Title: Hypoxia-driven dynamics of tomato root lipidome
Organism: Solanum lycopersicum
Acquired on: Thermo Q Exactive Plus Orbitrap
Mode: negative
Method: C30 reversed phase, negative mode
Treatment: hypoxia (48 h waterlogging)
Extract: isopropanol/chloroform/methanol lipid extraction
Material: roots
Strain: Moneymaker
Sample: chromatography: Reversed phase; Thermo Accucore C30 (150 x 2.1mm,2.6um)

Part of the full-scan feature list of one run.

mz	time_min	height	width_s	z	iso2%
938.6546	20.18	1.4e5	8	1	19
974.7217	20.18	5.8e4	10	-	-
112.9449	20.19	1.8e5	9	-	-
984.6443	20.19	8.4e4	8	1	27
117.9349	20.24	3.6e5	5	-	-
752.6018	20.24	1.2e5	13	1	-
113.0232	20.25	1.6e5	5	-	-
158.9896	20.28	8.3e4	2	-	-
146.9222	20.28	1.0e5	37	-	-
117.9349	20.29	2.5e5	2	-	-
684.6144	20.29	2.4e5	8	1	11
113.0236	20.31	1.7e5	3	-	-
112.9802	20.32	1.4e5	8	-	-
117.9349	20.34	2.8e5	3	-	-
116.9195	20.35	4.2e5	4	-	-
812.5964	20.40	7.9e4	9	-	-
142.9277	20.41	2.9e5	4	-	-
112.9799	20.43	1.8e5	7	-	-
112.9808	20.43	1.7e5	7	-	-
146.9206	20.43	1.6e5	25	-	-
118.9351	20.43	7.5e4	32	-	-
810.5919	20.44	3.2e5	9	1	-
113.0239	20.44	1.2e5	5	-	-
224.8797	20.45	1.7e5	30	-	-
218.8773	20.45	1.5e5	30	-	-
146.9265	20.45	7.8e4	29	-	-
159.8927	20.45	7.7e4	30	-	-
294.9501	20.45	7.2e4	19	-	-
160.9343	20.45	5.7e4	29	-	-
118.9228	20.47	3.5e5	27	-	-
134.8933	20.47	3.3e5	16	-	-
200.8581	20.47	1.3e5	24	-	-
160.8915	20.47	8.5e4	31	-	-
115.9149	20.47	5.7e4	7	-	-
113.9248	20.48	3.4e5	6	-	-
258.9006	20.48	3.0e5	25	-	-
216.8790	20.48	2.3e5	29	-	-
113.0227	20.48	2.0e5	10	-	-
130.9276	20.48	1.3e5	17	-	-
136.8903	20.48	9.3e4	25	-	-
259.9005	20.48	7.6e4	14	-	-
187.8879	20.48	7.3e4	30	-	-
900.6691	20.48	6.8e4	12	1	-
222.8776	20.49	3.7e5	30	-	-
190.8874	20.49	1.2e5	28	-	-
334.8545	20.49	6.3e4	25	-	-
160.9172	20.50	2.1e5	30	-	-
210.9157	20.50	1.0e5	28	-	-
902.6943	20.50	8.7e4	14	1	21
303.8983	20.51	6.3e4	26	-	-
336.8554	20.54	9.5e4	22	-	-
184.8889	20.54	7.0e4	30	-	-
113.9248	20.56	3.4e5	11	-	-
220.8769	20.56	2.9e5	29	-	-
219.8780	20.56	2.5e5	30	-	-
221.8782	20.56	1.8e5	29	-	-
213.9100	20.56	1.7e5	30	-	-
162.8923	20.56	1.2e5	32	-	-
188.8870	20.56	8.6e4	29	-	-
180.9722	20.56	7.9e4	60	-	-
142.9277	20.57	3.4e5	25	-	-
912.6698	20.57	1.6e5	11	1	19
156.8937	20.57	8.5e4	31	-	-
101.9226	20.57	6.0e4	29	-	-
117.9176	20.58	2.2e5	20	-	-
131.9143	20.58	1.5e5	34	-	-
100.9446	20.58	6.2e4	15	-	-
112.9456	20.61	1.6e5	5	-	-
134.8936	20.63	2.2e5	4	-	-
884.6384	20.63	5.7e4	9	1	-
117.9349	20.65	5.2e5	5	-	-
103.0386	20.65	1.3e5	42	-	-
158.9896	20.65	1.1e5	18	-	-
112.9803	20.66	1.7e5	13	-	-
117.9349	20.69	5.3e5	3	-	-
113.0233	20.71	2.1e5	8	-	-
212.8489	20.71	6.2e4	26	-	-
840.6025	20.72	4.5e5	10	1	25
680.6174	20.72	8.3e4	8	1	-
743.6155	20.72	7.5e4	8	1	-
134.9205	20.72	7.4e4	32	-	-
870.6228	20.73	5.1e5	12	1	16
149.9357	20.73	3.4e5	22	-	-
207.0503	20.73	7.2e4	206	-	-
112.9802	20.76	2.0e5	12	-	-
158.9897	20.77	9.9e4	18	-	-
112.9805	20.80	1.9e5	10	-	-
113.0227	20.80	2.3e5	8	-	-
127.0387	20.80	5.8e4	13	-	-
900.6698	20.82	4.1e5	9	1	18
112.9802	20.83	1.9e5	16	-	-
112.9447	20.84	1.6e5	8	-	-
117.9349	20.85	3.7e5	5	-	-
884.6850	20.89	1.0e5	11	1	-
146.9222	20.90	9.1e4	28	-	-
881.6512	20.93	5.2e5	9	1	18
113.0218	20.93	7.1e4	3	-	-
843.6355	20.96	1.1e5	7	1	-
146.9224	20.96	1.1e5	4	-	-
812.6171	21.03	3.0e5	9	1	15
855.6355	21.03	2.3e5	9	1	-
698.6306	21.03	9.6e4	8	-	-
138.0184	21.06	1.5e5	117	-	-
817.6202	21.06	6.1e4	8	1	-
766.6179	21.06	5.8e4	9	1	-
271.0160	21.08	1.7e5	21	-	-
294.9502	21.08	1.2e5	20	-	-
130.9277	21.08	1.2e5	18	-	-
113.0240	21.09	9.4e4	3	-	-
112.9457	21.10	1.8e5	24	-	-
117.9349	21.11	4.9e5	11	-	-
100.9245	21.11	1.6e5	9	-	-
160.8915	21.11	7.6e4	4	-	-
113.0216	21.11	7.5e4	4	-	-
317.0057	21.11	6.8e4	18	1	-
299.9190	21.11	5.7e4	19	-	-
116.9196	21.12	5.5e5	2	-	-
571.5094	21.15	5.2e5	13	1	12
221.8783	21.15	1.4e5	19	-	-
112.9973	21.15	5.8e4	11	-	-
197.9624	21.16	1.4e5	21	-	-
117.9349	21.17	5.1e5	5	-	-
222.8777	21.17	3.6e5	18	-	-
778.6177	21.17	1.3e5	8	1	12
710.6303	21.17	1.1e5	8	1	17
159.8928	21.17	7.8e4	18	-	-
188.8871	21.17	6.6e4	17	-	-
219.8781	21.18	2.3e5	18	-	-
134.8934	21.18	2.2e5	19	-	-
112.9803	21.19	1.9e5	18	-	-
158.9897	21.19	1.1e5	23	-	-
146.9208	21.19	1.1e5	20	-	-
136.8903	21.19	7.0e4	18	-	-
257.9084	21.19	6.8e4	16	-	-
218.8773	21.20	1.2e5	19	-	-
336.8555	21.20	7.5e4	16	1	43
259.9006	21.20	5.9e4	16	-	-
290.8656	21.21	7.7e4	23	-	-
113.9248	21.22	2.9e5	7	-	-
118.9228	21.22	2.6e5	18	-	-
258.9007	21.22	2.3e5	17	-	-
113.0230	21.22	2.2e5	21	-	-
216.8790	21.22	2.1e5	18	-	-
117.9177	21.22	1.9e5	21	-	-
131.9143	21.22	1.4e5	28	1	-
224.8798	21.22	1.4e5	18	-	-
162.8923	21.22	1.1e5	20	-	-
200.8581	21.22	8.9e4	17	-	-
190.8875	21.22	8.9e4	19	-	-
145.9256	21.22	6.9e4	21	-	-
147.9200	21.22	6.7e4	34	-	-
160.9344	21.22	5.7e4	14	-	-
220.8769	21.23	2.5e5	17	-	-
112.9808	21.23	1.5e5	5	-	-
187.8879	21.23	7.5e4	16	-	-
160.8915	21.23	7.4e4	10	-	-
146.9265	21.23	6.5e4	20	-	-
112.9802	21.25	2.0e5	9	-	-
112.9448	21.25	1.7e5	8	-	-
184.8889	21.25	6.1e4	17	-	-
117.9349	21.26	5.4e5	10	-	-
248.9602	21.26	3.4e5	24	-	-
116.9195	21.30	5.5e5	3	-	-
113.9875	21.30	5.3e5	2	-	-
888.6698	21.31	1.8e5	9	1	-
127.0386	21.31	6.2e4	3	-	-
103.0386	21.34	1.2e5	27	-	-
843.6354	21.35	3.2e5	9	1	19
113.0228	21.35	2.0e5	9	-	-
112.9802	21.35	1.5e5	6	-	-
116.9195	21.39	3.6e5	2	-	-
112.9447	21.41	1.5e5	7	-	-
740.6411	21.41	1.3e5	16	-	-
112.9802	21.42	1.7e5	12	-	-
113.9875	21.43	5.2e5	5	-	-
976.7373	21.43	9.1e4	11	1	22
741.6445	21.43	6.9e4	8	-	-
113.9248	21.46	1.9e5	6	-	-
117.9176	21.46	1.5e5	10	-	-
854.6182	21.46	7.2e4	18	-	-
698.6304	21.46	6.2e4	9	1	-
808.6286	21.47	1.3e5	20	1	-
127.0386	21.48	6.0e4	6	-	-
117.9349	21.50	5.0e5	4	-	-
112.9459	21.50	1.7e5	5	-	-
158.9897	21.50	1.2e5	13	-	-
118.9228	21.53	2.9e5	25	-	-
200.8581	21.53	9.8e4	24	-	-
127.0386	21.53	6.8e4	3	-	-
142.9277	21.54	2.9e5	9	-	-
113.0231	21.54	2.1e5	7	-	-
160.9172	21.54	1.9e5	6	-	-
113.9248	21.55	3.4e5	9	-	-
112.9808	21.55	2.0e5	15	-	-
700.6020	21.56	5.7e4	8	1	-
100.9245	21.57	1.9e5	18	1	-
727.6207	21.57	1.0e5	8	1	-
112.9801	21.58	1.9e5	17	-	-
136.8904	21.58	1.0e5	22	-	-
160.9173	21.58	2.2e5	18	-	-
118.9254	21.58	1.3e5	28	1	10
101.9226	21.58	6.0e4	24	-	-
134.8933	21.60	3.1e5	19	-	-
916.7096	21.60	1.4e5	16	1	-
810.5556	21.60	8.3e4	7	1	19
259.9006	21.60	6.2e4	24	-	-
142.9278	21.62	3.2e5	18	-	-
146.9206	21.62	1.3e5	23	-	-
158.9895	21.62	9.5e4	4	-	-
664.6225	21.62	8.7e4	8	-	-
145.9256	21.62	7.8e4	25	-	-
236.9298	21.62	6.6e4	25	-	-
117.9177	21.63	2.4e5	20	-	-
130.9277	21.63	1.4e5	25	-	-
118.9351	21.63	8.4e4	27	-	-
143.0701	21.63	7.4e4	241	-	-
102.9305	21.63	6.6e4	21	-	-
115.9592	21.63	5.9e4	19	-	-
176.9123	21.63	5.9e4	16	-	-
158.9675	21.63	5.7e4	27	-	-
113.0227	21.66	2.2e5	11	-	-
112.9465	21.66	8.8e4	4	-	-
898.6540	21.67	1.2e5	8	1	19
158.9896	21.67	8.1e4	8	-	-
127.0386	21.67	5.9e4	9	-	-
113.9875	21.69	5.2e5	4	-	-
881.6511	21.69	2.8e5	8	1	18
261.9141	21.69	1.1e5	25	-	-
869.6512	21.69	8.8e4	9	1	-
134.9205	21.69	7.5e4	25	-	-
728.6422	21.69	5.9e4	8	1	-
112.9807	21.76	1.6e5	4	-	-
213.9101	21.77	1.8e5	26	-	-
121.0281	21.77	1.7e5	286	-	-
228.9053	21.77	1.5e5	24	-	-
197.9624	21.77	1.3e5	38	-	-
336.8555	21.77	9.3e4	13	-	-
137.0343	21.77	6.5e4	82	-	-
258.9007	21.78	2.7e5	23	-	-
317.0057	21.78	6.1e4	25	-	-
127.0386	21.83	6.7e4	4	-	-
854.6183	21.83	6.9e4	7	1	27
160.8915	21.83	6.5e4	31	-	-
800.6176	21.85	3.0e5	8	1	16
112.9800	21.85	2.2e5	4	-	-
112.9445	21.85	1.9e5	3	-	-
808.6286	21.85	1.5e5	7	1	16
114.9884	21.85	1.3e5	106	-	-
740.6413	21.85	1.1e5	8	1	12
117.9352	21.86	3.2e5	4	-	-
113.0227	21.86	2.1e5	3	-	-
112.9458	21.89	1.8e5	5	-	-
248.9602	21.90	4.1e5	26	-	-
112.9803	21.90	1.8e5	9	-	-
113.0235	21.91	2.2e5	8	-	-
180.9722	21.93	9.3e4	40	-	-
113.0215	21.93	6.7e4	5	-	-
113.0229	21.94	2.1e5	2	-	-
112.9882	21.96	2.1e5	424	-	-
112.9447	21.96	1.8e5	4	-	-
158.9898	21.96	1.2e5	15	-	-
145.0494	21.97	2.5e5	164	-	-
103.0385	21.98	1.3e5	135	-	-
112.9808	21.99	2.3e5	4	-	-
112.9462	21.99	1.4e5	3	-	-
116.9195	22.01	4.7e5	3	-	-
112.9446	22.02	1.6e5	5	-	-
113.0228	22.04	2.4e5	9	-	-
113.9248	22.06	2.5e5	15	-	-
112.9802	22.06	2.3e5	19	-	-
826.6323	22.06	6.8e4	11	1	-
127.0386	22.06	5.7e4	15	-	-
113.0240	22.07	1.4e5	6	-	-
112.9457	22.10	1.7e5	5	-	-
895.6669	22.11	8.1e4	9	1	25
113.9248	22.13	2.7e5	3	-	-
112.9808	22.13	1.8e5	8	-	-
112.9446	22.13	1.4e5	3	-	-
585.5251	22.14	1.5e5	11	1	-
694.6354	22.16	1.7e5	9	1	13
160.8915	22.16	7.9e4	21	-	-
227.9814	22.16	6.9e4	19	-	-
160.9172	22.19	2.1e5	16	-	-
187.8879	22.19	8.1e4	19	-	-
334.8544	22.19	6.8e4	14	-	-
930.7248	22.19	6.6e4	9	1	-
115.9151	22.19	5.7e4	13	-	-
113.9248	22.21	3.8e5	5	-	-
101.9322	22.21	2.1e5	16	1	-
213.9100	22.21	1.9e5	18	1	-
112.9457	22.21	1.6e5	8	-	-
221.8783	22.21	1.5e5	50	-	-
224.8798	22.21	1.4e5	50	-	-
200.8581	22.21	1.1e5	15	-	-
190.8875	22.21	1.1e5	20	-	-
210.9158	22.21	1.0e5	16	-	-
159.8928	22.21	1.0e5	8	-	-
336.8555	22.21	9.4e4	15	1	-
136.8903	22.21	9.4e4	13	-	-
156.8937	22.21	8.2e4	12	-	-
333.8557	22.21	5.9e4	15	-	-
214.9086	22.21	5.7e4	13	-	-
115.8791	22.21	5.7e4	12	-	-
222.8777	22.22	3.7e5	50	-	-
133.9223	22.22	3.3e5	18	1	-
142.9277	22.22	3.3e5	5	-	-
258.9006	22.22	3.1e5	15	-	-
134.8933	22.22	2.9e5	13	-	-
220.8769	22.22	2.7e5	22	-	-
219.8781	22.22	2.4e5	20	-	-
216.8790	22.22	2.4e5	49	-	-
117.9177	22.22	2.4e5	16	-	-
114.9326	22.22	2.3e5	19	-	-
271.0159	22.22	1.9e5	41	-	-
218.8773	22.22	1.6e5	20	-	-
294.9502	22.22	1.2e5	16	-	-
134.9205	22.22	1.0e5	16	-	-
184.8889	22.22	8.5e4	20	-	-
118.9351	22.22	8.2e4	15	-	-
259.9005	22.22	7.3e4	15	-	-
188.8870	22.22	6.8e4	32	-	-
838.6292	22.24	2.0e5	7	1	19
792.6334	22.24	1.9e5	6	1	12
131.9143	22.24	1.6e5	18	1	-
317.0057	22.24	6.4e4	16	-	-
724.6461	22.25	3.7e5	5	1	15
138.0184	22.28	1.4e5	35	1	-
113.0234	22.30	1.5e5	9	-	-
112.9802	22.30	1.2e5	5	-	-
113.9875	22.35	2.6e5	3	-	-
113.0228	22.42	9.3e4	2	-	-
883.6667	22.42	2.5e5	12	1	20
113.9875	22.47	2.7e5	5	-	-
112.9803	22.47	8.7e4	5	-	-
113.0232	22.49	1.0e5	4	-	-
112.9802	22.51	9.0e4	6	-	-
113.9875	22.51	3.2e5	3	-	-
117.9349	22.55	1.4e5	5	-	-
114.9884	22.55	7.9e4	8	-	-
113.9874	22.56	3.9e5	3	-	-
712.6458	22.59	2.9e5	7	1	11
146.9223	22.59	1.3e5	9	-	-
780.6332	22.59	1.2e5	6	1	18
637.5563	22.59	6.8e4	10	-	-
113.9874	22.62	5.0e5	6	-	-
113.0220	22.62	7.9e4	8	-	-
112.9457	22.66	1.5e5	14	-	-
113.9248	22.68	2.9e5	7	-	-
100.9244	22.68	1.7e5	7	-	-
117.9176	22.69	2.1e5	8	-	-
113.9874	22.70	4.7e5	2	-	-
792.6331	22.70	3.2e5	8	1	14
112.9800	22.70	1.8e5	14	-	-
158.9674	22.70	6.3e4	11	-	-
101.9322	22.71	2.0e5	11	-	-
838.6230	22.71	1.8e5	9	1	25
113.0230	22.72	2.0e5	7	-	-
158.9896	22.73	9.1e4	30	-	-
113.9248	22.75	3.7e5	4	-	-
112.9443	22.75	1.3e5	4	-	-
113.9874	22.76	5.5e5	12	-	-
189.9202	22.76	4.0e5	27	-	-
149.9357	22.76	3.8e5	132	1	-
134.8933	22.76	3.6e5	12	-	-
160.9726	22.76	2.7e5	27	-	-
114.9326	22.76	2.6e5	12	-	-
101.9322	22.76	2.3e5	15	1	-
213.9100	22.76	2.3e5	25	-	-
113.0236	22.76	1.8e5	7	-	-
138.0183	22.76	1.6e5	23	-	-
433.3684	22.76	1.3e5	27	-	-
871.6659	22.76	8.9e4	8	1	-
101.9226	22.76	7.0e4	25	-	-
133.9222	22.77	3.4e5	27	-	-
118.9254	22.77	1.6e5	25	-	-
134.9205	22.77	1.0e5	25	-	-
171.0652	22.77	7.9e4	1509	-	-
176.9122	22.78	6.3e4	19	-	-
112.9454	22.80	1.5e5	6	-	-
146.9264	22.80	9.0e4	25	-	-
115.8787	22.80	5.9e4	15	-	-
142.9277	22.83	3.6e5	25	-	-
162.8923	22.83	1.3e5	25	-	-
114.9326	22.85	2.6e5	14	-	-
160.9172	22.85	2.5e5	24	-	-
221.8781	22.85	1.7e5	23	-	-
290.8655	22.85	7.9e4	27	-	-
258.9005	22.86	4.0e5	22	-	-
219.8780	22.86	2.8e5	23	-	-
117.9176	22.86	2.6e5	17	-	-
131.9143	22.86	1.8e5	26	1	-
112.9804	22.86	1.7e5	22	-	-
130.9276	22.86	1.6e5	25	-	-
336.8554	22.86	1.3e5	22	1	44
136.8903	22.86	1.1e5	24	-	-
334.8545	22.86	9.2e4	21	-	-
187.8878	22.86	8.5e4	22	-	-
335.8558	22.86	7.5e4	16	-	-
214.9086	22.86	7.2e4	23	-	-
330.8567	22.86	6.8e4	22	-	-
